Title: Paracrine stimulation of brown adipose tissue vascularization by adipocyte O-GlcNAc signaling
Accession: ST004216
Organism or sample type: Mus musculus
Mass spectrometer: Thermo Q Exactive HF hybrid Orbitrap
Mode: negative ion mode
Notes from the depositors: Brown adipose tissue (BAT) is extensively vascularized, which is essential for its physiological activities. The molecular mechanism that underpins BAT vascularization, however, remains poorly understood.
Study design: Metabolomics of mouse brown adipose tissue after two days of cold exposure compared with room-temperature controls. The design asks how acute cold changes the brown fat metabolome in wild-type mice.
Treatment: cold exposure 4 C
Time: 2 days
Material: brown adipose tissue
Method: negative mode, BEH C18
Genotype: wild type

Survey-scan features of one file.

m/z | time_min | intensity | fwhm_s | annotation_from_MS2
197.8079 | 0.63 | 5.7e5 | 2 |
354.0263 | 0.63 | 5.5e5 | 2 |
87.0087 | 0.63 | 5.0e5 | 5 |
299.0042 | 0.63 | 4.5e5 | 3 |
444.9753 | 0.63 | 4.5e5 | 3 |
405.0500 | 0.63 | 4.3e5 | 2 |
195.8108 | 0.63 | 4.0e5 | 3 |
228.0641 | 0.63 | 3.6e5 | 5 |
124.0074 | 0.64 | 2.4e8 | 3 | C2H7NO3S [M-H]-
249.0218 | 0.64 | 1.5e7 | 2 |
145.0619 | 0.64 | 1.2e7 | 2 | C5H9N2O3-
125.0107 | 0.64 | 5.2e6 | 3 |
215.0327 | 0.64 | 3.2e6 | 4 |
104.0353 | 0.64 | 3.2e6 | 4 |
214.0485 | 0.64 | 2.3e6 | 3 |
472.0129 | 0.64 | 2.0e6 | 2 |
499.0506 | 0.64 | 1.8e6 | 2 |
125.0067 | 0.64 | 1.8e6 | 3 |
322.0443 | 0.64 | 8.3e5 | 3 |
292.0718 | 0.64 | 6.7e5 | 3 |
432.0876 | 0.64 | 5.0e5 | 2 |
123.6267 | 0.64 | 3.6e5 | 3 |
447.0587 | 0.64 | 3.6e5 | 2 |
410.1270 | 0.65 | 4.7e6 | 2 |
118.0510 | 0.65 | 4.2e6 | 2 |
225.0614 | 0.65 | 3.0e6 | 3 |
131.0462 | 0.65 | 1.4e6 | 3 |
381.1099 | 0.65 | 1.4e6 | 2 |
127.0513 | 0.65 | 1.2e6 | 3 |
258.0744 | 0.65 | 1.1e6 | 3 |
242.0797 | 0.65 | 1.0e6 | 3 |
383.0892 | 0.65 | 9.2e5 | 2 |
252.0544 | 0.65 | 9.0e5 | 3 |
125.0044 | 0.65 | 8.4e5 | 3 |
343.9947 | 0.65 | 6.3e5 | 2 |
231.0315 | 0.65 | 5.8e5 | 3 |
198.0715 | 0.65 | 5.4e5 | 2 |
286.0599 | 0.65 | 4.8e5 | 3 |
191.0146 | 0.65 | 3.9e5 | 6 |
271.0037 | 0.66 | 9.0e6 | 2 |
206.1033 | 0.66 | 7.1e6 | 2 | C8H16NO5-
146.0823 | 0.66 | 6.5e6 | 2 | C6H12NO3-
285.1123 | 0.66 | 5.4e6 | 2 |
187.0419 | 0.66 | 3.5e6 | 2 |
286.9776 | 0.66 | 2.2e6 | 2 |
112.9856 | 0.66 | 2.2e6 | 2 |
196.0745 | 0.66 | 1.7e6 | 3 |
243.9659 | 0.66 | 1.6e6 | 2 |
302.1007 | 0.66 | 1.4e6 | 3 |
250.1293 | 0.66 | 8.0e5 | 2 |
256.0494 | 0.66 | 7.0e5 | 3 |
272.9994 | 0.66 | 6.6e5 | 2 |
174.0884 | 0.66 | 6.2e5 | 3 |
74.0247 | 0.66 | 5.8e5 | 3 |
275.0535 | 0.66 | 5.7e5 | 2 |
259.9398 | 0.66 | 4.1e5 | 2 |
174.0408 | 0.66 | 4.0e5 | 6 |
124.0074 | 0.67 | 1.1e8 | 2 | C2H7NO3S [M-H]-
89.0244 | 0.67 | 5.5e7 | 3 |
88.0404 | 0.67 | 2.6e6 | 5 |
323.0284 | 0.67 | 2.5e6 | 3 |
179.0561 | 0.67 | 1.8e6 | 5 |
183.9631 | 0.67 | 9.6e5 | 3 |
131.0826 | 0.67 | 6.4e5 | 17 |
292.0581 | 0.67 | 5.3e5 | 2 |
146.9831 | 0.67 | 4.7e5 | 2 |
174.0125 | 0.67 | 4.4e5 | 3 |
92.9280 | 0.67 | 4.3e5 | 2 |
298.0694 | 0.67 | 4.3e5 | 3 |
154.9283 | 0.67 | 4.2e5 | 3 |
191.9948 | 0.68 | 4.5e6 | 5 |
154.0623 | 0.68 | 4.4e6 | 3 |
269.0875 | 0.68 | 3.2e6 | 2 |
236.0208 | 0.68 | 2.2e6 | 3 |
189.0576 | 0.68 | 1.8e6 | 3 |
230.0644 | 0.68 | 1.6e6 | 2 |
139.9846 | 0.68 | 1.6e6 | 3 |
310.1141 | 0.68 | 1.5e6 | 2 |
213.0492 | 0.68 | 9.9e5 | 5 |
277.0585 | 0.68 | 8.3e5 | 2 |
188.0208 | 0.68 | 5.6e5 | 2 |
216.0487 | 0.68 | 4.9e5 | 2 |
265.0471 | 0.68 | 4.8e5 | 3 |
239.0770 | 0.68 | 4.7e5 | 3 |
157.0367 | 0.68 | 4.3e5 | 2 |
256.0590 | 0.68 | 3.6e5 | 2 |
347.0398 | 0.69 | 3.1e7 | 3 | Inosine-5'-monophosphate, C10H13N4O8P [M-H]-
112.9857 | 0.69 | 2.1e7 | 2 |
103.0401 | 0.69 | 1.5e7 | 3 | C4H7O3-
167.0211 | 0.69 | 1.1e7 | 3 | Uric acid, C5H4N4O3 [M-H]-
198.0496 | 0.69 | 5.3e6 | 3 |
130.0622 | 0.69 | 4.1e6 | 2 |
215.0536 | 0.69 | 2.2e6 | 3 |
189.0405 | 0.69 | 1.8e6 | 3 |
362.0505 | 0.69 | 1.0e6 | 2 |
214.0235 | 0.69 | 6.7e5 | 3 |
101.0244 | 0.69 | 6.6e5 | 4 |
324.1298 | 0.69 | 6.6e5 | 2 |
250.0364 | 0.69 | 5.5e5 | 2 |
142.9986 | 0.69 | 5.4e5 | 3 |
